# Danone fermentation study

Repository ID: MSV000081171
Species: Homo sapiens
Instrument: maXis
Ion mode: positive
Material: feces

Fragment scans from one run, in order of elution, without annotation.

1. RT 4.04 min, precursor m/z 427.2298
Ion m/z: 427.227 425.216 425.177 412.323 412.208 411.274 408.333 369.198 367.276 367.149 341.265 335.216 299.286 283.827 275.099 265.141 255.007 228.072 212.111 211.083 187.113 187.091 182.125 182.035 153.096 139.110 137.061 136.110
Rel. Int.: 100.00 15.30 2.37 9.55 2.01 2.30 2.94 4.09 2.58 3.16 2.58 2.44 2.22 2.22 2.37 2.51 2.08 2.01 2.08 2.80 2.30 2.80 2.01 2.15 2.08 3.38 3.66 2.58

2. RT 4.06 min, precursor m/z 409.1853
Ion m/z: 407.192 390.222 369.164 324.115 323.114 321.097 309.111 306.105 305.101 291.120 277.107 273.121 267.050 253.052 249.041 247.174 235.062 229.061 222.048 221.046 207.064 193.044 189.051 159.116 147.047 127.006 99.043 83.050
Rel. Int.: 14.10 9.09 7.42 9.65 27.83 9.09 7.05 7.60 100.00 10.76 30.42 8.91 55.66 8.72 48.80 7.42 43.77 7.23 7.79 80.91 39.89 14.10 11.87 6.49 7.60 7.23 7.79 15.59

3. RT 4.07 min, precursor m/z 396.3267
Ion m/z: 396.326 394.215 382.310 379.243 377.276 377.212 361.189 360.263 351.217 339.295 293.094 275.138 266.134 259.193 259.051 251.154 236.094 217.060 209.110 206.197 203.130 191.020 152.912 148.122 142.080 131.007 129.069 125.058
Rel. Int.: 100.00 0.89 0.95 0.93 2.42 0.72 0.74 0.70 0.70 0.68 0.64 0.66 0.64 0.70 0.72 0.72 0.72 0.64 0.64 0.64 0.66 0.62 0.70 0.78 0.80 0.70 0.68 0.72

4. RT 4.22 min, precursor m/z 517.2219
Ion m/z: 517.221 515.284 515.253 515.198 511.301 481.340 474.244 437.271 431.250 416.293 416.121 403.211 349.104 337.114 320.159 301.102 239.084 232.959 201.059 192.112 188.148 182.076 172.132 171.099 160.964 142.938 133.062 131.077
Rel. Int.: 100.00 8.56 8.56 12.47 7.58 8.07 6.85 12.96 6.36 7.58 7.82 9.05 6.36 6.60 7.34 9.05 7.09 7.34 6.60 7.58 6.60 6.36 7.34 6.36 8.80 93.16 10.76 7.34

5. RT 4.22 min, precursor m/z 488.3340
Ion m/z: 488.335 472.344 471.330 470.325 431.345 430.336 429.318 428.315 428.276 412.326 411.317 410.308 381.280 358.288 357.273 301.158 277.145 273.224 271.204 261.044 255.210 245.135 227.126 173.133 165.090 161.127 161.096 123.079
Rel. Int.: 100.00 9.05 4.97 13.04 5.67 18.26 15.60 49.90 5.14 5.05 10.02 20.21 10.91 5.05 7.98 5.41 4.97 8.15 21.98 5.14 8.07 9.58 13.21 4.61 6.56 4.79 6.29 4.61

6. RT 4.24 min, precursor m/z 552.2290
Ion m/z: 550.293 549.376 549.351 549.268 548.219 547.230 536.374 533.216 531.222 530.218 529.215 511.206 493.194 449.257 432.245 431.250 414.251 413.236 395.228 389.262 379.162 351.230 339.202 338.109 295.122 272.993 195.974 188.106
Rel. Int.: 21.91 12.34 17.13 25.68 8.31 20.91 8.56 8.31 24.18 27.47 100.00 30.22 31.98 33.76 15.37 31.98 16.63 39.79 13.35 9.32 8.31 9.57 12.60 21.41 8.06 13.85 8.56 9.32

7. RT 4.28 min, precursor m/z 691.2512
Ion m/z: 689.363 688.399 688.349 673.391 622.161 585.761 519.196 448.200 443.241 413.229 366.134 365.129 338.142 338.105 337.106 330.187 285.769 279.094 278.144 250.111 211.141 189.094 171.103 164.107 162.056 159.070 121.103 95.083
Rel. Int.: 10.39 7.35 5.91 8.42 8.06 8.42 5.55 6.99 5.38 5.20 7.35 8.25 7.17 23.47 100.00 5.91 6.99 5.55 7.35 5.73 5.91 6.45 5.20 5.55 6.09 5.38 5.38 6.27

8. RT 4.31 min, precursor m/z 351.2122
Ion m/z: 351.216 349.254 349.197 334.168 333.159 331.184 330.142 324.234 317.207 286.125 284.339 243.148 242.060 229.045 225.050 219.175 218.089 212.109 208.130 190.077 181.000 155.103 151.109 149.059 133.082 123.005 111.078 95.088
Rel. Int.: 100.00 6.22 20.39 5.15 5.15 10.52 5.80 6.87 7.08 5.58 6.44 5.36 6.22 6.65 6.65 5.15 5.15 10.52 5.80 5.15 6.22 5.80 7.51 5.15 6.01 5.15 4.93 6.01

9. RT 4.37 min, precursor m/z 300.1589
Ion m/z: 300.157 298.272 290.152 283.193 281.203 216.076 215.069 213.057 197.060 188.066 187.075 173.061 170.070 169.063 168.103 165.148 153.115 152.110 149.130 149.055 144.997 142.075 141.071 138.089 131.051 115.055 112.076 105.032
Rel. Int.: 100.00 4.99 5.46 4.21 4.84 14.66 52.25 4.21 14.20 4.06 21.22 12.63 10.30 26.68 4.99 4.52 5.15 4.52 4.84 8.42 4.06 6.56 24.34 5.30 8.89 10.77 59.13 4.68

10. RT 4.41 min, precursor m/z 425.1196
Ion m/z: 425.117 423.235 416.207 407.227 395.693 391.248 389.194 386.325 377.152 349.140 295.195 264.078 262.113 250.102 233.045 221.090 211.042 210.106 209.129 200.158 199.142 187.149 163.076 160.116 151.146 139.041 114.080 99.043
Rel. Int.: 100.00 18.84 10.96 9.93 9.25 9.59 11.65 9.59 8.91 9.59 8.91 8.91 9.93 8.56 9.25 9.25 9.59 9.93 8.56 8.56 9.93 9.59 8.56 10.27 9.25 8.56 10.27 10.96

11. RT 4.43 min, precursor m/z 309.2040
Ion m/z: 309.202 307.148 299.179 293.212 292.199 291.201 290.206 282.244 279.126 257.157 209.191 206.127 205.077 194.896 194.123 193.121 191.148 187.085 173.133 165.081 155.107 153.045 152.029 143.102 135.081 134.060 90.977 86.099
Rel. Int.: 100.00 10.30 7.88 13.33 20.61 13.02 8.18 9.70 11.52 10.91 10.30 7.57 7.28 13.33 7.57 7.28 8.79 8.18 7.88 7.28 10.91 9.09 7.28 7.88 8.79 8.48 13.33 10.61

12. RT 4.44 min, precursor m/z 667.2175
Ion m/z: 354.101 353.100 338.106 337.104
Rel. Int.: 18.65 100.00 16.77 59.86

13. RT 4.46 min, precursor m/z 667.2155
Ion m/z: 354.102 353.099 338.108 337.104
Rel. Int.: 27.71 100.00 12.57 44.43

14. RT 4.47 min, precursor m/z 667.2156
Ion m/z: 665.401 665.350 664.227 657.387 572.272 561.585 539.272 517.234 514.277 379.181 366.286 354.102 353.217 353.100 351.115 349.213 338.114 337.102 323.033 315.143 255.181 224.178 207.260 197.098 189.106 188.107 178.039 133.101
Rel. Int.: 11.30 14.22 6.90 10.04 6.70 7.53 6.27 6.07 9.20 6.90 6.49 38.92 7.32 100.00 6.27 6.90 15.27 85.99 6.07 6.07 8.58 5.65 5.65 9.41 5.44 5.65 5.86 5.86

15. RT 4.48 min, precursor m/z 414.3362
Ion m/z: 414.340 412.277 400.278 399.233 397.299 396.171 390.070 339.120 338.223 335.192 320.231 317.247 295.240 294.223 289.145 288.157 273.060 271.213 271.106 269.146 255.206 251.176 219.098 205.163 191.177 171.119 118.077 99.045
Rel. Int.: 100.00 15.38 9.30 12.18 8.97 8.65 10.89 12.50 8.65 8.65 9.61 15.38 8.97 11.54 8.65 8.97 8.65 12.50 11.22 8.65 8.65 13.46 12.50 13.15 8.97 11.22 9.30 9.94

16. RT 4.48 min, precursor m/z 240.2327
Ion m/z: 240.230 223.166 221.145 216.036 215.029 211.024 189.042 183.170 177.163 165.022 164.077 163.075 162.062 127.075 119.083 113.132 108.860 105.072 96.086
Rel. Int.: 100.00 15.52 16.50 6.27 12.21 7.26 8.58 5.61 12.21 6.27 7.26 52.49 10.23 6.93 14.20 7.92 6.27 8.91 9.57

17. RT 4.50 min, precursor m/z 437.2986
Ion m/z: 437.300 435.276 435.235 435.182 425.682 421.334 419.243 416.343 403.235 402.259 401.250 376.188 357.167 339.235 317.182 278.222 264.112 263.082 258.131 235.169 228.128 217.084 190.052 182.109 180.085 171.116 171.099 121.098
Rel. Int.: 36.28 100.00 34.30 12.74 10.13 9.48 20.26 12.42 12.09 11.77 9.15 9.48 9.15 10.78 14.71 9.15 10.13 17.65 10.13 9.15 10.46 11.44 10.46 8.83 9.15 13.07 9.80 11.44

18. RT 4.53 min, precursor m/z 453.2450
Ion m/z: 453.243 451.265 451.177 438.044 433.333 349.188 343.235 330.675 301.177 265.126 262.927 260.154 241.164 239.190 233.081 221.126 212.153 209.113 177.133 163.151 150.127 143.112 133.103 123.017 119.084 112.074 111.085 98.106
Rel. Int.: 100.00 43.12 12.56 6.90 7.39 7.39 8.62 7.14 6.65 10.10 8.87 6.90 6.65 9.11 11.33 7.39 7.88 24.63 12.07 7.88 8.13 6.90 9.36 7.39 10.35 7.88 7.39 7.39

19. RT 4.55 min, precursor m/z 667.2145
Ion m/z: 550.236 548.114 354.103 353.098 351.173 338.111 337.105 335.216 335.188
Rel. Int.: 4.20 4.59 17.10 86.52 5.77 22.58 100.00 6.65 7.33

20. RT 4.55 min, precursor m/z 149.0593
Ion m/z: 149.060 135.888 135.104 131.045 120.081 106.917 105.035 95.051
Rel. Int.: 100.00 2.36 8.12 2.36 3.14 2.62 25.00 4.19

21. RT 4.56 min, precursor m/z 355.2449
Ion m/z: 355.247 353.226 353.200 353.098 347.681 346.136 337.180 336.255 325.141 323.250 321.257 313.174 306.130 279.216 278.104 263.113 223.092 209.105 203.106 201.166 201.092 199.156 185.064 172.129 169.120 141.020 121.103 105.069
Rel. Int.: 100.00 54.64 77.73 58.69 7.34 11.96 6.79 8.70 8.15 7.61 7.61 6.25 10.33 7.88 10.33 6.52 6.25 7.07 6.79 7.88 6.79 7.07 7.34 7.07 7.07 6.52 9.51 6.79

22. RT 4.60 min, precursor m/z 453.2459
Ion m/z: 453.247 451.266 451.174 443.275 433.318 432.310 421.255 417.331 416.299 415.300 414.298 400.310 399.322 339.269 322.265 321.262 249.186 227.125 216.184 215.176 201.162 198.111 175.117 153.094 123.037 121.093 84.095 81.036
Rel. Int.: 100.00 8.24 3.78 3.45 3.28 9.84 3.95 6.73 6.30 14.38 28.10 3.87 4.88 7.57 4.29 3.87 2.86 8.33 4.04 3.03 2.94 4.63 5.63 3.20 2.78 3.20 3.28 3.28

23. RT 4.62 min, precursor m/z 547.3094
Ion m/z: 545.364 545.305 545.271 530.304 529.303 527.393 511.318 511.266 469.289 402.092 387.199 359.209 341.195 338.106 337.105 335.090 315.095 299.218 255.140 233.079 231.135 227.128 213.111 168.062 143.072 137.097 125.097 95.054
Rel. Int.: 17.43 20.40 24.67 14.15 12.83 14.81 17.43 14.48 10.86 11.84 11.51 10.86 12.83 34.20 100.00 10.53 15.78 10.53 10.53 11.84 14.81 27.64 20.40 15.14 11.51 12.17 10.53 12.83

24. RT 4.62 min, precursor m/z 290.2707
Ion m/z: 290.269 284.926 284.894 280.033 267.147 267.124 258.134 255.215 246.987 245.153 243.243 242.250 236.172 235.057 233.069 231.174 228.982 228.179 212.091 195.031 184.133 176.146 175.144 159.120 119.083 97.102 83.085 81.069
Rel. Int.: 100.00 9.12 5.00 7.06 9.12 10.00 8.53 5.88 5.88 5.88 4.71 18.53 12.35 4.71 7.35 6.76 7.06 6.18 11.18 7.65 12.94 5.88 7.35 8.23 5.88 7.94 6.47 10.00

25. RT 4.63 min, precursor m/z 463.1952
Ion m/z: 463.195 461.263 460.339 428.215 427.267 425.287 413.343 397.270 387.173 369.099 365.283 365.189 361.133 347.105 345.120 291.197 290.175 283.204 273.159 251.124 237.143 233.077 217.037 208.176 177.055 160.116 155.105 149.056
Rel. Int.: 100.00 11.82 5.91 8.44 12.02 7.59 6.96 6.75 5.27 6.12 5.91 6.54 6.75 14.98 5.48 6.12 6.33 5.27 5.27 7.59 6.75 8.86 5.27 5.27 6.75 8.23 5.91 6.33

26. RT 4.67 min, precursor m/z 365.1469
Ion m/z: 363.217 362.989 349.197 344.184 337.194 322.245 321.080 312.005 310.254 293.116 279.123 277.151 273.060 264.198 254.995 245.107 237.031 233.155 230.104 209.115 206.095 183.071 144.091 141.090 133.105 120.988 107.073 85.102
Rel. Int.: 100.00 19.53 20.31 28.91 23.44 14.85 17.97 15.63 16.41 19.53 16.41 17.97 23.44 25.00 16.41 26.56 21.10 25.78 17.97 14.85 29.69 17.97 14.85 21.10 22.66 17.19 27.34 17.97

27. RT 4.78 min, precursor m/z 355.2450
Ion m/z: 355.248 353.227 353.203 353.116 325.209 321.237 321.136 319.121 305.109 302.206 290.892 281.117 270.105 241.193 233.085 225.077 165.094 165.008 163.033 147.106 145.100 142.098 127.110 125.094 97.102 95.085 93.070 83.013
Rel. Int.: 100.00 9.78 7.62 5.32 3.45 7.20 3.45 4.89 3.45 3.74 4.32 3.60 4.17 3.74 4.03 4.32 3.88 5.18 3.88 3.45 4.46 3.74 4.17 9.64 4.61 4.61 4.89 3.45

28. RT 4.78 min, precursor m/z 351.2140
Ion m/z: 351.217 349.240 349.196 335.186 333.296 318.211 289.159 279.231 277.030 275.016 247.074 239.145 236.070 235.098 227.096 223.156 222.119 219.017 215.027 201.005 190.990 175.098 167.101 167.076 165.071 107.090 99.080 98.984
Rel. Int.: 100.00 4.79 8.12 7.71 9.58 4.58 6.25 6.25 4.79 4.79 6.25 4.79 4.79 4.79 4.38 7.71 5.21 6.04 4.17 4.58 4.38 5.42 5.00 4.17 5.00 4.38 5.62 5.42

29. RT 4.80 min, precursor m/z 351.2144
Ion m/z: 351.215 349.255 349.194 335.256 333.307 331.226 329.089 317.216 316.107 309.133 292.816 291.188 291.155 290.974 290.251 289.212 285.144 279.232 275.161 264.096 250.177 249.175 219.029 207.141 173.083 161.088 135.118 107.086
Rel. Int.: 100.00 5.32 20.64 4.90 5.53 5.11 6.81 5.53 5.11 10.85 4.25 8.09 9.58 5.11 4.90 5.74 5.96 4.47 7.23 6.38 4.25 4.47 6.60 5.11 5.74 4.90 6.17 9.79

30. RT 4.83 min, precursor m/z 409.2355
Ion m/z: 409.239 407.239 407.201 385.188 375.311 375.281 373.180 373.108 352.184 349.006 339.211 332.190 270.219 269.169 263.081 227.112 223.127 201.159 194.988 163.081 157.088 155.037 151.078 139.101 125.058 89.060 83.087 82.074
Rel. Int.: 100.00 19.63 13.88 6.81 9.95 10.99 7.07 7.86 5.76 8.37 7.07 6.81 5.76 7.59 8.12 8.12 6.28 5.76 8.12 7.59 6.02 5.76 7.59 6.81 7.07 6.02 7.59 8.12

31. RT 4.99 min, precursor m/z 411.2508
Ion m/z: 411.251 409.224
Rel. Int.: 100.00 0.54

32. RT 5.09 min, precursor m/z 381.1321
Ion m/z: 381.133 379.279 379.159 371.700 365.186 362.221 343.096 332.227 328.278 324.708 322.160 317.837 307.158 297.169 294.141 257.116 254.203 247.084 245.078 234.129 227.061 213.049 185.998 183.102 179.157 155.060 121.101 119.076
Rel. Int.: 100.00 10.02 2.67 3.60 2.54 4.41 2.54 4.27 3.87 4.00 4.81 4.41 3.60 2.80 2.80 3.20 2.67 4.94 4.27 3.20 2.54 3.20 3.60 3.20 3.20 2.67 2.80 2.67

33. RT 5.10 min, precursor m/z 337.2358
Ion m/z: 337.237 335.219
Rel. Int.: 100.00 53.10

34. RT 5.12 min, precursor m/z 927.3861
Ion m/z: 927.375 925.343 924.030 923.555 923.013 869.373 868.371 867.356 807.340 790.992 747.345 687.300 627.267 537.290 508.239 507.240 455.964 438.190 437.196 433.949 403.653 347.212 345.170 305.190 283.078 214.161 195.125 167.091
Rel. Int.: 100.00 8.94 14.31 6.44 35.77 9.12 17.71 39.36 6.98 7.69 11.09 15.21 12.16 6.26 7.69 8.05 9.30 6.26 7.69 6.44 6.80 7.34 7.87 8.05 6.44 6.62 6.26 9.30

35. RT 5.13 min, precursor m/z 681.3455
Ion m/z: 681.344 679.458 679.361 678.332 367.145 366.132 365.221 365.137 338.109 337.101
Rel. Int.: 18.87 31.59 9.85 5.02 5.48 14.22 5.02 100.00 17.85 28.15

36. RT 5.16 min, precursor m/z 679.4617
Ion m/z: 679.464 677.447 677.390 665.318 661.405 578.297 439.203 437.192 381.133 373.143 367.212 367.132 366.143 365.227 365.137 365.076 338.107 337.224 337.104 315.195 208.137 135.082
Rel. Int.: 100.00 7.50 3.87 1.90 1.84 1.90 2.09 2.64 5.59 1.90 2.46 2.09 6.88 4.05 45.34 1.84 8.91 1.84 23.95 2.64 2.03 1.90

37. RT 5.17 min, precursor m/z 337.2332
Ion m/z: 337.234 335.218 335.145 332.130 318.180 309.694 307.120 263.083 250.133 218.073 215.961 193.126 184.054 116.046 83.089
Rel. Int.: 100.00 67.64 8.67 5.20 4.48 4.19 3.76 4.05 4.05 4.48 4.62 4.33 6.50 4.48 4.91

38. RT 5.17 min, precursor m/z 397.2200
Ion m/z: 397.216 395.241 395.091 380.301 379.246 377.274 369.184 361.237 359.214 355.166 353.215 342.248 339.256 337.100 331.135 317.163 259.184 237.100 230.145 229.076 223.150 207.105 188.143 179.144 163.016 161.130 83.082 81.033
Rel. Int.: 100.00 17.35 7.65 8.42 8.42 9.19 8.16 15.05 11.48 8.42 7.40 8.93 8.16 19.64 5.87 5.87 9.69 6.12 9.95 7.40 6.63 6.38 10.97 9.19 5.87 6.38 7.65 6.38

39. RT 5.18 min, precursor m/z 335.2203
Ion m/z: 335.221 333.204 333.163 315.250 315.180 300.974 285.059 283.034 277.170 262.173 261.223 215.031 214.122 207.212 207.141 192.061 191.056 187.137 178.998 175.111 173.135 167.088 165.050 163.052 149.059 147.078 125.061 95.015
Rel. Int.: 100.00 18.23 2.99 3.08 2.24 2.15 2.90 4.21 2.80 2.34 2.15 1.96 2.43 2.99 2.06 2.43 2.06 4.11 2.62 2.06 6.54 2.62 3.08 2.43 4.21 2.34 2.71 2.62

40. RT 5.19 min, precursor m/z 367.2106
Ion m/z: 367.208 365.232 365.188 365.134
Rel. Int.: 30.00 8.49 4.12 100.00

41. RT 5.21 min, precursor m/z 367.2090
Ion m/z: 367.212 365.231 365.195 365.135
Rel. Int.: 46.12 13.23 8.56 100.00

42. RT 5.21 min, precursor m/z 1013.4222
Ion m/z: 1013.430 953.395 893.372 857.291 845.001 773.341 752.360 723.295 705.170 704.269 653.294 639.278 594.278 451.242 398.179 389.147 379.723 336.165 318.172 227.115 219.135 198.127 187.113 166.092 143.088 137.060 125.096 125.056
Rel. Int.: 100.00 29.05 17.91 8.78 9.46 12.84 9.46 9.46 10.81 8.78 10.14 10.81 9.12 8.78 11.82 11.15 8.78 11.49 8.78 8.78 9.12 12.50 9.46 14.18 9.12 8.78 9.12 9.12

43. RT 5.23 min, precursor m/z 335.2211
Ion m/z: 335.218 333.199 317.233 301.273 287.087 281.135 279.227 256.049 249.037 232.089 219.129 207.063 175.102 173.128 163.108 159.084 150.061 149.061 143.934 136.075 123.117 95.084 89.062 82.012
Rel. Int.: 100.00 22.60 2.08 2.34 2.08 3.64 2.21 5.84 2.86 2.08 2.47 3.38 3.38 2.47 3.25 4.16 4.03 5.19 4.16 4.16 2.86 2.47 4.16 3.64

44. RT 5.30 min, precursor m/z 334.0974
Ion m/z: 334.097 215.023 150.063 149.060 105.034
Rel. Int.: 23.33 4.24 13.16 100.00 16.09

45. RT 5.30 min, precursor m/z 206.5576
Ion m/z: 204.056 201.033 197.011 195.047 179.001 168.992 166.097 165.116 163.048 160.992 155.001 150.056 148.085 138.000 130.950 117.003 106.134 105.034 85.086 81.034 77.038
Rel. Int.: 8.03 9.85 17.88 54.39 19.35 8.76 8.03 28.47 15.33 7.30 5.84 8.39 12.41 8.76 8.76 9.49 17.15 100.00 9.12 12.04 16.42

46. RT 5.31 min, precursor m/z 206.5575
Ion m/z: 204.055 199.027 198.016 197.129 197.014 195.046 180.005 179.001 166.096 165.113 153.980 148.086 131.054 106.034 105.060 105.034 77.042
Rel. Int.: 8.17 10.71 5.35 7.89 18.03 15.49 9.58 19.43 8.73 7.89 6.76 12.40 9.86 12.95 13.24 100.00 7.04

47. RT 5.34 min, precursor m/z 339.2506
Ion m/z: 339.250 337.105
Rel. Int.: 16.85 100.00

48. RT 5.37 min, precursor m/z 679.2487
Ion m/z: 677.441 366.139 365.135 338.110 337.102
Rel. Int.: 9.34 20.37 100.00 9.98 45.02

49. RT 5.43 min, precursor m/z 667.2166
Ion m/z: 353.099 338.108 337.234 337.105 233.077
Rel. Int.: 10.39 19.84 11.04 100.00 4.71

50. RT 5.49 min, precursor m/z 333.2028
Ion m/z: 333.200 331.185 331.119 297.261 295.238 291.130 287.204 285.154 281.245 280.244 188.118 187.109 177.135 171.122 171.103 163.028 150.063 149.058 125.059 121.029 106.037 105.032
Rel. Int.: 57.37 11.09 4.93 4.40 6.87 4.75 5.98 4.58 4.23 6.87 5.28 4.23 10.21 5.46 5.11 4.93 4.58 100.00 5.98 5.46 5.81 12.67

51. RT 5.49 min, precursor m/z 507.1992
Ion m/z: 507.202 505.322 505.291 505.252 504.349 504.282 486.342 471.360 469.319 459.349 445.349 443.349 442.339 441.391 441.333 434.286 423.313 420.329 381.119 334.166 265.151 259.213 214.117 177.054 165.094 161.065 121.066 105.072
Rel. Int.: 100.00 8.09 10.38 12.87 19.09 8.09 8.72 8.09 10.38 19.30 6.23 8.92 14.73 7.06 47.92 6.23 9.96 7.26 9.13 8.92 6.02 6.43 8.09 6.23 7.06 6.64 6.85 6.43
